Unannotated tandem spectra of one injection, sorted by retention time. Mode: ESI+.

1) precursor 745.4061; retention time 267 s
{639.332,1.00 639.832,0.62 227.103,0.43 185.164,0.41 640.332,0.33 199.107,0.24 166.087,0.19 340.186,0.16 213.160,0.15 237.123,0.15 120.081,0.14 86.097,0.14 556.790,0.12 483.272,0.11 454.227,0.09 483.775,0.08 521.270,0.07 129.103,0.07 557.291,0.07 234.036,0.06 543.296,0.06 547.787,0.06}

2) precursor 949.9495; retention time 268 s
{546.205,1.00 417.162,0.87 860.498,0.60 346.124,0.55 451.265,0.33 677.242,0.32 748.284,0.28 861.500,0.27 803.469,0.23 547.212,0.19 288.206,0.14 328.113,0.13 678.251,0.13 635.386,0.13 564.347,0.12 862.499,0.12 418.166,0.12 804.487,0.11 452.267,0.11 316.115,0.10 749.278,0.10 201.088,0.09}

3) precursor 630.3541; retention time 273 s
{120.081,1.00 318.145,0.43 375.167,0.41 262.120,0.36 261.122,0.28 574.318,0.22 205.098,0.21 129.104,0.17 214.119,0.15 445.277,0.14 333.192,0.13 213.162,0.13 315.128,0.13 147.113,0.12 185.165,0.12 374.240,0.12 474.237,0.11 121.086,0.09 376.170,0.09 229.118,0.09 327.203,0.08 186.089,0.08}

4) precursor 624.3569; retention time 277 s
{622.029,1.00 540.005,0.13 477.989,0.05 558.017,0.04}

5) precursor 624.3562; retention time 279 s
{622.029,1.00 540.006,0.11}

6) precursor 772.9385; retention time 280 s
{772.938,1.00 389.183,0.76 129.103,0.71 120.082,0.55 261.123,0.44 332.162,0.42 488.250,0.27 390.184,0.17 707.389,0.17 402.271,0.15 671.870,0.13 276.135,0.13 672.373,0.12 155.120,0.12 262.125,0.11 316.117,0.11 84.083,0.10 333.165,0.10 228.171,0.09 656.361,0.08 707.894,0.08 121.086,0.08}

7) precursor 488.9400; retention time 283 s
{120.082,1.00 384.235,0.39 201.105,0.38 229.101,0.32 153.102,0.22 260.196,0.21 225.171,0.20 86.097,0.15 391.239,0.14 147.113,0.13 356.242,0.13 130.086,0.11 183.150,0.11 342.186,0.11 242.197,0.10 129.104,0.09 385.240,0.09 121.085,0.07 70.068,0.07 112.088,0.07 157.107,0.07 230.103,0.07}

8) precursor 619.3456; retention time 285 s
{540.006,1.00 477.989,0.36 558.016,0.35 120.081,0.28 261.123,0.27 332.160,0.22 475.994,0.19 389.182,0.19 393.970,0.18 455.989,0.15 413.977,0.13 415.973,0.11 331.952,0.10 541.008,0.09 276.136,0.09 129.103,0.06 219.112,0.06 289.944,0.06 351.962,0.05 457.983,0.05 262.127,0.05 290.925,0.05}

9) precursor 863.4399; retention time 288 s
{159.092,1.00 310.140,0.26 361.151,0.22 129.102,0.19 343.141,0.18 120.082,0.17 756.927,0.17 173.131,0.16 367.161,0.16 160.097,0.15 756.421,0.13 275.205,0.11 324.229,0.11 211.142,0.11 723.402,0.11 784.950,0.10 785.447,0.10 228.135,0.10 345.173,0.10 127.086,0.10 850.465,0.09 863.433,0.09}

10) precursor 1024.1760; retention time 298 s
{199.180,1.00 1024.177,0.79 227.176,0.47 342.202,0.20 86.097,0.20 244.093,0.15 850.419,0.15 129.103,0.13 200.184,0.12 984.500,0.12 585.286,0.11 359.120,0.11 470.263,0.10 461.246,0.10 963.493,0.08 722.354,0.08 228.178,0.07 983.995,0.07 1018.507,0.07 608.314,0.07 359.230,0.06 303.177,0.06}

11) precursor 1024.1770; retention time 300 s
{199.181,1.00 1024.180,0.54 227.175,0.41 86.097,0.39 342.204,0.30 244.092,0.21 722.363,0.18 129.103,0.15 850.413,0.15 359.121,0.14 984.000,0.13 200.184,0.12 228.179,0.11 470.267,0.11 964.493,0.10 585.286,0.10 851.430,0.09 303.177,0.09 359.224,0.09 341.107,0.08 357.176,0.08 1019.168,0.08}

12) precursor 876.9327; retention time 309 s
{389.183,1.00 261.124,0.64 120.081,0.60 332.161,0.56 488.252,0.31 390.184,0.16 231.098,0.16 262.128,0.15 333.161,0.15 276.133,0.15 489.259,0.13 256.165,0.12 416.180,0.10 601.333,0.10 244.129,0.09 215.140,0.09 642.340,0.09 203.103,0.08 512.282,0.08 228.135,0.08 197.128,0.07 365.217,0.07}

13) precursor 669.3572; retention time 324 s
{669.358,1.00 622.027,0.14 623.032,0.03 589.267,0.03 482.236,0.03 409.245,0.03 120.081,0.02 556.307,0.02 558.016,0.02 129.102,0.02}

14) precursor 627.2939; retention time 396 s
{155.011,1.00 624.038,0.31 131.086,0.30 98.985,0.24 311.239,0.22 145.101,0.21 159.118,0.18 171.118,0.17 293.228,0.17 133.102,0.17 385.271,0.17 143.085,0.16 173.133,0.16 119.085,0.15 147.118,0.15 157.102,0.13 105.071,0.13 185.134,0.13 503.196,0.12 93.073,0.12 129.071,0.11 121.100,0.11}

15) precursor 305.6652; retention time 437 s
{184.074,1.00 104.109,0.46 180.958,0.27 162.948,0.27 112.993,0.21 198.969,0.19 136.932,0.18 125.000,0.14 192.957,0.12 228.982,0.12 210.966,0.11 149.013,0.10 86.100,0.10 118.921,0.10 240.101,0.09 139.033,0.09 166.065,0.09 163.018,0.08 154.943,0.07 216.976,0.07 172.953,0.07 131.001,0.06}

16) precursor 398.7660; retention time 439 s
{337.208,1.00 319.197,0.49 338.210,0.21 313.206,0.18 163.018,0.15 184.074,0.14 125.001,0.13 295.199,0.12 355.215,0.11 331.224,0.11 162.950,0.09 86.098,0.07 166.058,0.07 85.029,0.06 181.027,0.05 71.074,0.05}

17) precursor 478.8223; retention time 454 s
{341.308,1.00 184.074,0.22 310.312,0.17 342.311,0.11 125.002,0.05 202.067,0.05 155.008,0.05}

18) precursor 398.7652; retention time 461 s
{337.208,1.00 319.196,0.45 313.208,0.19 338.211,0.17 331.219,0.17 184.075,0.14 163.018,0.12 86.097,0.10 125.001,0.09 355.217,0.08 295.199,0.08 320.199,0.08 166.066,0.05 339.209,0.05 314.209,0.04}

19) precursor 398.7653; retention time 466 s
{337.208,1.00 319.199,0.50 338.212,0.22 163.016,0.17 313.206,0.14 184.074,0.13 331.219,0.10 125.001,0.09 295.197,0.08 86.099,0.08 355.220,0.07 320.198,0.06 180.957,0.06 198.971,0.05}

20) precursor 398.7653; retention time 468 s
{337.207,1.00 319.197,0.40 331.219,0.18 313.208,0.14 163.017,0.14 125.002,0.14 338.207,0.13 86.098,0.09 295.197,0.08 355.220,0.07 320.203,0.06 181.026,0.05 184.074,0.05 180.960,0.04}

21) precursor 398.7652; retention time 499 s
{337.208,1.00 319.198,0.50 338.209,0.20 163.016,0.15 313.211,0.14 184.076,0.11 320.201,0.11 295.197,0.10 331.215,0.10 125.001,0.10 181.026,0.07 355.217,0.06 162.952,0.05 332.228,0.04 314.210,0.04}

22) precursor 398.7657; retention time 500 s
{337.208,1.00 319.198,0.63 295.200,0.19 163.017,0.19 331.219,0.19 338.212,0.17 320.202,0.17 313.207,0.13 86.098,0.11 125.000,0.11 180.956,0.08 166.063,0.08 184.077,0.08 128.986,0.06 355.220,0.06 321.211,0.06 136.999,0.05 283.257,0.05 216.980,0.05 162.950,0.05}

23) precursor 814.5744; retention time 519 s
{184.075,1.00 627.540,0.90 628.542,0.42 341.308,0.38 755.505,0.17 185.079,0.11 342.309,0.11 814.574,0.08 629.544,0.07 756.505,0.07 146.983,0.06 203.180,0.06 267.269,0.05 361.277,0.05 374.269,0.05 186.080,0.05 354.302,0.04}

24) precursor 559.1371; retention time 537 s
{559.136,1.00 357.068,0.05 225.063,0.04 287.008,0.03 299.060,0.03 356.075,0.03 301.057,0.03 224.070,0.03 184.070,0.03 227.045,0.03 355.076,0.02}

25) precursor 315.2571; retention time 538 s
{184.075,1.00 236.239,0.63 125.001,0.26 86.099,0.12 237.242,0.11 185.076,0.08 104.107,0.05}

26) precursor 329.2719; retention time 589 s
{184.074,1.00 264.270,0.63 125.002,0.27 236.238,0.21 265.270,0.11 185.077,0.06 86.097,0.06 82.066,0.05 237.240,0.05}

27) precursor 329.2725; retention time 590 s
{184.074,1.00 264.270,0.55 125.000,0.24 236.238,0.11 86.098,0.09 265.273,0.09}

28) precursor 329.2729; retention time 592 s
{184.074,1.00 264.269,0.58 125.002,0.23 236.239,0.17 86.098,0.11 265.271,0.08 185.078,0.06 82.066,0.05 228.234,0.05}

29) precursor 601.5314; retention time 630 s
{601.530,1.00 557.504,0.06 599.509,0.02}

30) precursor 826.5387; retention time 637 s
{184.075,1.00 643.475,0.40 826.539,0.36 767.465,0.31 146.982,0.25 644.474,0.16 768.470,0.16 185.077,0.06 621.488,0.06 645.479,0.05}

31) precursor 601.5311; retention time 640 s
{601.530,1.00 599.495,0.03}

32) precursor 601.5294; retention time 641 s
{601.531,1.00 557.506,0.04 599.503,0.02}

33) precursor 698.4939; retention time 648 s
{698.491,1.00 184.073,0.08 361.275,0.06 339.292,0.06 638.464,0.06}

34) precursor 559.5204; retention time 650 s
{559.519,1.00 559.418,0.06 559.382,0.04}

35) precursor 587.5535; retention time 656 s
{587.553,1.00 585.514,0.03}

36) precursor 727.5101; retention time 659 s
{727.512,1.00 184.074,0.61 337.275,0.46 338.277,0.12 392.298,0.11 585.487,0.09 587.547,0.06 264.267,0.06 125.000,0.06 586.502,0.05 725.763,0.05}

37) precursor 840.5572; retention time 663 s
{184.074,1.00 699.538,0.42 700.545,0.22 185.077,0.10 697.522,0.05 146.986,0.05 701.550,0.05 387.294,0.04}

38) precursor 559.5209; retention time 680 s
{559.522,1.00}

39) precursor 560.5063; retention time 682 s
{560.506,1.00 559.521,0.40}

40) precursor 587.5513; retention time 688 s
{587.551,1.00 585.452,0.10 236.241,0.04}

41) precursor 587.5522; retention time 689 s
{587.553,1.00 585.454,0.36 115.965,0.03}

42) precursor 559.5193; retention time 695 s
{559.518,1.00 557.506,0.49}

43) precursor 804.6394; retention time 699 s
{804.637,1.00 184.075,0.79 185.081,0.05}

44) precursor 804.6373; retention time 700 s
{184.074,1.00 804.636,0.63 185.079,0.04}

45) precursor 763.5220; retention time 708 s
{184.074,1.00 623.507,0.42 101.072,0.40 624.510,0.19 760.589,0.09 185.078,0.06 707.503,0.06 761.599,0.05}

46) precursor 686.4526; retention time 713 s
{686.453,1.00 184.074,0.22 683.729,0.11 670.772,0.05 671.107,0.05 671.454,0.05}

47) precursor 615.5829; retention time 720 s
{615.584,1.00 559.520,0.13}

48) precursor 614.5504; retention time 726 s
{614.553,1.00}

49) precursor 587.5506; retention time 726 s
{587.551,1.00}

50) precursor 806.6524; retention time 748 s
{806.651,1.00 184.074,0.52 804.560,0.06 185.078,0.04}

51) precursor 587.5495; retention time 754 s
{587.549,1.00 585.535,0.39 585.462,0.03}

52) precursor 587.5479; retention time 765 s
{587.550,1.00 585.535,0.05}

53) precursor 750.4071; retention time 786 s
{709.380,1.00 710.383,0.52 711.380,0.50 184.073,0.21 712.385,0.16 713.386,0.04 611.502,0.04}

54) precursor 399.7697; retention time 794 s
{339.221,1.00 321.210,0.48 331.214,0.33 313.203,0.29 115.963,0.27 357.232,0.20 340.227,0.20 367.194,0.19 125.000,0.18 163.015,0.16 86.098,0.16 184.075,0.15 295.194,0.13 314.208,0.11 117.959,0.10 322.217,0.08 198.968,0.08 332.220,0.07 341.221,0.06 133.968,0.06 358.235,0.06 180.962,0.05}

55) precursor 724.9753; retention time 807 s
{701.962,1.00 703.956,0.42 711.954,0.22 702.959,0.16 582.016,0.15 713.946,0.08 683.950,0.07 681.956,0.06 724.971,0.05 622.038,0.05 637.943,0.05 712.955,0.05 602.020,0.05}

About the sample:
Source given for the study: food metagenome
Instrument: maXis
Study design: Untargeted LC-MS/MS foodomics survey of many different foods (plants, meats, fish, teas, nuts) extracted with ethanol. Each sample is a different food item, so the design is a catalogue of food types rather than an intervention.
Material: utaka (fish)
Setting: food
Method: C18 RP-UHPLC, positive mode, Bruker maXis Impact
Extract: ethanol
Food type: Fish_NS_as_to_type_raw
Dataset: GFOP - Food subset - Ion Identity Networking
